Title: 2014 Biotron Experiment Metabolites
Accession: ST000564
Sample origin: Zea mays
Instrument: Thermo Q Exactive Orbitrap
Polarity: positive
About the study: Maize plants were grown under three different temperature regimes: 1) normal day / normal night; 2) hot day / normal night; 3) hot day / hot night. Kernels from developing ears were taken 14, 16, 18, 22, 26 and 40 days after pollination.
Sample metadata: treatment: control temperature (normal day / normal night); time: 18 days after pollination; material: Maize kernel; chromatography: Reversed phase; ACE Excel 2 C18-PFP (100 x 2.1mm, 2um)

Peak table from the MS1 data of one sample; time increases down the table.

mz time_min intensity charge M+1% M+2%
135.0668 17.07 1.1e5 - - -
189.1137 17.07 7.5e5 1 10 -
82.0425 17.07 1.5e5 - - -
214.1089 17.07 9.7e4 - - -
216.1200 17.07 8.7e4 - - -
124.0636 17.08 9.8e5 - - -
122.0479 17.08 5.4e5 - - -
79.0425 17.08 5.1e5 - - -
161.0949 17.08 4.5e5 1 10 -
175.0878 17.08 3.6e5 - - -
108.0980 17.08 2.8e5 - - -
199.0855 17.08 2.5e5 - - -
174.1510 17.08 1.1e5 - - -
220.1195 17.08 1.1e6 1 12 -
110.0718 17.08 5.0e5 - - -
115.0507 17.08 4.7e5 - - -
125.0587 17.08 1.3e5 - - -
137.0949 17.10 1.4e5 - - -
108.0924 17.10 1.3e5 - - -
135.0621 17.10 1.8e5 - - -
154.0868 17.10 1.2e5 - - -
178.1059 17.10 1.0e5 - - -
127.0635 17.10 9.8e4 - - -
149.0625 17.10 9.0e4 - - -
108.0990 17.11 2.3e5 - - -
123.0758 17.11 1.2e5 - - -
106.0407 17.11 1.1e5 - - -
204.0867 17.11 8.6e4 - - -
79.0299 17.12 1.4e6 - - -
177.1033 17.12 1.1e6 - - -
137.0823 17.12 8.7e5 1 6 -
215.1169 17.12 6.9e5 - - -
180.0904 17.12 4.7e5 - - -
168.0906 17.12 3.9e5 - - -
203.1061 17.12 2.2e5 - - -
248.1141 17.12 2.0e5 - - -
225.0983 17.12 2.0e5 - - -
150.0982 17.12 1.6e5 - - -
139.0698 17.12 1.3e5 - - -
187.0980 17.12 1.2e5 - - -
96.0450 17.12 9.6e4 - - -
112.0763 17.12 9.5e4 - - -
216.1246 17.12 8.2e4 - - -
124.0765 17.12 2.3e5 - - -
82.0489 17.13 1.1e6 1 4 -
109.0657 17.13 5.2e5 - - -
125.0824 17.14 1.4e6 - - -
95.0862 17.14 1.9e5 - - -
191.1121 17.14 1.7e5 - - -
121.0765 17.14 1.4e5 - - -
106.0487 17.14 1.3e5 - - -
158.0589 17.14 9.2e4 - - -
146.0714 17.14 8.9e4 - - -
133.0232 17.14 8.5e4 - - -
166.0613 17.14 4.5e5 - - -
135.0968 17.14 2.5e5 - - -
178.1080 17.14 8.2e4 - - -
113.0605 17.15 2.0e5 - - -
82.0425 17.15 1.9e5 - - -
96.0644 17.15 1.4e5 - - -
149.0341 17.15 2.8e5 - - -
176.1689 17.15 2.2e5 - - -
176.0455 17.15 1.9e5 - - -
163.0846 17.15 1.2e5 - - -
176.0436 17.16 2.6e5 - - -
113.0966 17.16 2.1e5 - - -
127.1121 17.16 1.5e5 - - -
206.0800 17.16 8.9e4 - - -
110.0718 17.16 7.7e5 - - -
135.0389 17.16 4.3e5 - - -
176.0996 17.16 4.1e5 - - -
173.0825 17.16 3.6e5 - - -
135.1122 17.16 2.6e5 - - -
161.1254 17.16 1.3e5 - - -
149.1218 17.16 1.3e5 - - -
179.1573 17.16 9.0e4 - - -
139.1121 17.16 8.9e4 - - -
179.0306 17.16 8.6e4 - - -
108.0563 17.17 1.4e6 - - -
175.0980 17.17 6.6e5 - - -
166.1090 17.17 4.0e5 - - -
120.0686 17.17 3.3e5 - - -
95.0502 17.17 3.2e5 - - -
207.0878 17.17 2.6e5 - - -
125.0350 17.17 1.8e5 - - -
152.1059 17.17 1.4e5 - - -
149.1203 17.17 1.2e5 - - -
149.0434 17.17 1.2e5 - - -
151.0829 17.17 1.1e5 - - -
218.1164 17.17 1.1e5 - - -
106.0488 17.17 9.3e4 - - -
135.1202 17.17 5.5e5 - - -
123.0432 17.17 4.1e5 - - -
149.1298 17.17 3.3e5 - - -
126.0427 17.17 1.9e5 - - -
144.0658 17.19 1.1e5 - - -
124.0765 17.19 3.2e5 - - -
123.0649 17.19 9.5e4 - - -
135.1135 17.20 1.9e5 - - -
135.0622 17.21 4.9e5 - - -
